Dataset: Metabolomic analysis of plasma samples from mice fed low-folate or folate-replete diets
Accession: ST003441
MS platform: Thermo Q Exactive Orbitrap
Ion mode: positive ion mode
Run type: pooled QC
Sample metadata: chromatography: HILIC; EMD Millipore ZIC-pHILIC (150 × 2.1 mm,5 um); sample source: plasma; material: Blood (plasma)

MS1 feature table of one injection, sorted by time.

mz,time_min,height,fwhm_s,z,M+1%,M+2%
257.149,16.00,1.3e5,171,-,-,-
97.991,16.00,1.3e5,243,-,-,-
215.094,16.02,1.3e5,139,-,-,-
110.071,16.02,8.0e4,139,-,-,-
104.071,16.04,3.8e5,153,-,-,-
80.049,16.04,7.9e4,96,-,-,-
396.915,16.10,1.5e5,173,-,-,-
755.659,16.10,9.6e4,7,-,-,-
212.081,16.10,9.2e4,18,-,-,-
139.018,16.10,8.2e4,181,-,-,-
318.938,16.14,8.5e4,182,-,-,-
213.094,16.16,1.9e5,160,-,-,-
375.937,16.18,1.1e5,158,-,-,-
212.106,16.20,3.1e5,153,-,-,-
230.140,16.20,2.6e5,194,-,-,-
274.932,16.20,1.4e5,141,-,-,-
154.044,16.20,9.3e4,134,-,-,-
156.077,16.30,4.2e5,169,-,-,-
194.118,16.34,2.5e5,167,-,-,-
212.081,16.38,1.2e5,12,-,-,-
189.113,16.38,1.0e5,163,-,-,-
311.945,16.40,1.2e5,157,-,-,-
400.887,16.40,1.2e5,179,-,-,-
228.196,16.50,2.9e5,196,-,-,-
276.196,16.52,3.5e5,186,-,-,-
173.117,16.52,9.9e4,164,-,-,-
755.710,16.52,9.4e4,11,-,-,-
162.076,16.54,7.9e4,207,-,-,-
382.876,16.62,1.3e5,191,-,-,-
145.986,16.64,8.7e4,147,-,-,-
239.139,16.66,4.2e5,197,1,19,-
212.087,16.66,2.7e5,108,-,-,-
378.900,16.66,7.9e4,80,-,-,-
214.099,16.71,3.2e5,153,-,-,-
109.101,16.75,1.6e5,156,-,-,-
290.269,16.79,1.4e5,317,-,-,-
351.937,16.87,1.2e5,154,-,-,-
278.903,16.87,9.9e4,186,-,-,-
193.095,16.91,2.1e5,108,-,-,-
304.899,16.91,1.5e5,187,-,-,-
322.910,16.91,8.6e4,192,-,-,-
125.071,16.93,6.3e5,183,-,-,-
452.880,16.95,9.5e4,104,-,-,-
799.070,16.95,8.2e4,8,-,-,-
171.138,16.97,9.5e4,228,-,-,-
172.133,16.99,6.7e5,165,1,12,-
235.913,16.99,1.8e5,130,-,-,-
166.098,16.99,1.7e5,308,-,-,-
212.015,16.99,1.1e5,40,-,-,-
139.050,16.99,1.0e5,148,-,-,-
352.921,16.99,9.2e4,167,-,-,-
146.980,17.01,7.9e5,210,-,-,-
128.071,17.03,8.9e4,192,-,-,-
212.176,17.05,1.1e5,100,-,-,-
198.001,17.05,1.1e5,137,-,-,-
118.086,17.07,1.0e6,161,-,-,-
233.915,17.07,1.9e5,136,-,-,-
86.060,17.07,1.3e5,199,-,-,-
172.116,17.09,1.3e5,176,-,-,-
162.929,17.09,1.0e5,87,-,-,-
274.944,17.09,8.9e4,112,-,-,-
212.081,17.11,1.1e5,40,-,-,-
151.112,17.11,8.2e4,22,-,-,-
212.109,17.19,1.1e5,140,-,-,-
212.179,17.27,1.0e5,13,-,-,-
212.085,17.37,2.9e5,153,-,-,-
194.085,17.39,2.9e5,137,-,-,-
74.096,17.41,1.0e5,159,-,-,-
168.138,17.43,1.8e5,153,-,-,-
296.926,17.43,1.0e5,44,-,-,-
244.933,17.43,9.3e4,154,-,-,-
445.164,17.45,2.3e5,81,-,-,-
143.040,17.47,1.7e5,135,-,-,-
155.107,17.49,2.6e5,166,-,-,-
241.155,17.49,1.3e5,152,-,-,-
168.069,17.52,4.1e5,21,-,-,-
164.930,17.54,1.2e5,107,-,-,-
199.169,17.54,8.9e4,86,-,-,-
438.841,17.54,8.3e4,68,-,-,-
374.903,17.56,2.2e5,90,-,-,-
172.153,17.56,9.1e4,225,-,-,-
136.950,17.56,7.8e4,36,-,-,-
205.086,17.58,1.1e5,180,-,-,-
212.015,17.58,9.0e4,9,-,-,-
186.944,17.60,1.7e5,45,-,-,-
74.060,17.60,1.1e5,215,-,-,-
202.922,17.62,1.9e5,55,-,-,-
250.891,17.64,1.4e5,15,-,-,-
186.912,17.64,1.1e5,12,-,-,-
292.908,17.64,1.0e5,10,-,-,-
290.884,17.66,1.7e5,10,-,-,-
268.893,17.66,1.4e5,17,-,-,-
226.937,17.66,1.3e5,11,-,-,-
308.885,17.66,1.0e5,9,-,-,-
356.855,17.66,9.6e4,9,-,-,-
202.934,17.66,9.2e4,33,-,-,-
226.904,17.66,7.8e4,10,-,-,-
252.049,17.68,1.6e5,115,-,-,-
405.199,17.74,3.6e5,127,1,24,-
228.007,17.76,1.1e5,11,-,-,-
194.115,17.78,3.4e5,35,-,-,-
897.753,17.78,1.0e5,5,-,-,-
316.188,17.78,8.6e4,34,-,-,-
192.168,17.82,2.2e5,511,-,-,-
123.964,17.82,1.1e5,132,-,-,-
331.002,17.84,8.9e4,30,-,-,-
292.921,17.85,2.9e5,18,-,-,-
158.154,17.85,2.2e5,289,-,-,-
252.025,17.87,7.1e5,27,-,-,-
359.896,17.87,1.9e5,13,-,-,-
123.055,17.87,1.5e5,203,-,-,-
128.946,17.89,5.7e5,17,-,-,-
813.774,17.89,4.1e5,14,-,-,-
413.266,17.89,2.3e5,23,-,-,-
637.795,17.89,2.2e5,17,-,-,-
358.918,17.89,2.0e5,15,-,-,-
253.059,17.89,1.8e5,19,-,-,-
165.113,17.89,1.7e5,13,-,-,-
362.023,17.89,1.4e5,14,-,-,-
308.885,17.89,1.3e5,7,-,-,-
625.786,17.91,9.6e5,14,-,-,-
928.757,17.91,8.6e5,12,-,-,-
477.846,17.91,7.5e5,13,-,-,-
932.702,17.91,6.1e5,9,-,-,-
718.801,17.91,5.8e5,16,-,-,-
234.908,17.91,5.4e5,18,-,-,-
954.683,17.91,4.9e5,12,-,-,-
817.719,17.91,4.9e5,14,-,-,-
866.759,17.91,4.7e5,12,-,-,-
128.963,17.91,4.3e5,18,-,-,-
886.764,17.91,3.1e5,22,-,-,-
771.781,17.91,3.0e5,17,-,-,-
519.823,17.91,2.9e5,15,-,-,-
234.822,17.91,2.7e5,18,-,-,-
152.128,17.91,2.5e5,317,-,-,-
274.789,17.91,2.5e5,6,-,-,-
822.740,17.91,2.5e5,14,-,-,-
824.764,17.91,2.4e5,16,-,-,-
131.107,17.91,2.3e5,137,-,-,-
606.294,17.91,2.1e5,20,-,-,-
961.731,17.91,1.9e5,15,-,-,-
659.275,17.91,1.6e5,10,-,-,-
235.128,17.91,1.4e5,10,-,-,-
581.837,17.93,1.0e6,13,1,15,-
466.856,17.93,9.7e5,12,-,-,-
393.863,17.93,9.3e5,16,-,-,-
884.793,17.93,8.9e5,9,-,-,-
760.791,17.93,8.7e5,16,1,26,-
539.847,17.93,8.4e5,14,-,-,-
711.755,17.93,7.9e5,14,-,-,-
800.810,17.93,7.6e5,15,-,-,-
171.099,17.93,7.1e5,23,-,-,-
749.800,17.93,6.7e5,12,-,-,-
645.809,17.93,6.1e5,13,-,-,-
802.783,17.93,5.9e5,10,-,-,-
656.801,17.93,5.8e5,13,-,-,-
528.856,17.93,4.7e5,15,-,-,-
950.738,17.93,4.6e5,14,-,-,-
875.773,17.93,4.4e5,14,-,-,-
990.756,17.93,4.2e5,10,-,-,-
170.096,17.93,3.9e5,656,-,-,-
917.765,17.93,3.9e5,15,-,-,-
740.783,17.93,3.7e5,13,-,-,-
526.831,17.93,3.4e5,16,-,-,-
948.766,17.93,3.2e5,13,-,-,-
853.791,17.93,3.2e5,17,-,-,-
610.864,17.93,3.0e5,14,-,-,-
959.756,17.93,2.9e5,21,-,-,-
413.873,17.93,2.9e5,10,-,-,-
897.756,17.93,2.7e5,10,-,-,-
203.223,17.93,2.4e5,187,-,-,-
888.738,17.93,2.3e5,17,-,-,-
426.868,17.93,2.3e5,13,-,-,-
674.836,17.93,2.2e5,10,-,-,-
719.302,17.93,2.0e5,9,-,-,-
441.297,17.93,1.9e5,26,-,-,-
73.196,17.93,1.8e5,9,-,-,-
214.028,17.93,1.8e5,25,-,-,-
317.997,17.93,1.7e5,25,-,-,-
517.864,17.93,1.5e5,7,-,-,-
70.754,17.93,1.4e5,9,-,-,-
175.090,17.93,1.3e5,19,-,-,-
75.200,17.93,1.3e5,9,-,-,-
193.081,17.93,1.3e5,9,-,-,-
186.957,17.93,1.1e5,9,-,-,-
844.774,17.95,9.2e5,14,-,-,-
612.837,17.95,8.6e5,13,-,-,-
526.883,17.95,8.3e5,15,-,-,-
603.819,17.95,8.2e5,15,-,-,-
623.828,17.95,8.1e5,15,-,-,-
583.810,17.95,8.0e5,13,-,-,-
826.738,17.95,6.9e5,15,-,-,-
213.110,17.95,6.9e5,20,-,-,-
643.837,17.95,6.7e5,12,-,-,-
687.800,17.95,6.6e5,10,-,-,-
833.784,17.95,6.4e5,10,-,-,-
696.819,17.95,6.3e5,14,-,-,-
601.847,17.95,6.2e5,12,-,-,-
572.805,17.95,5.8e5,15,-,-,-
685.828,17.95,5.5e5,13,-,-,-
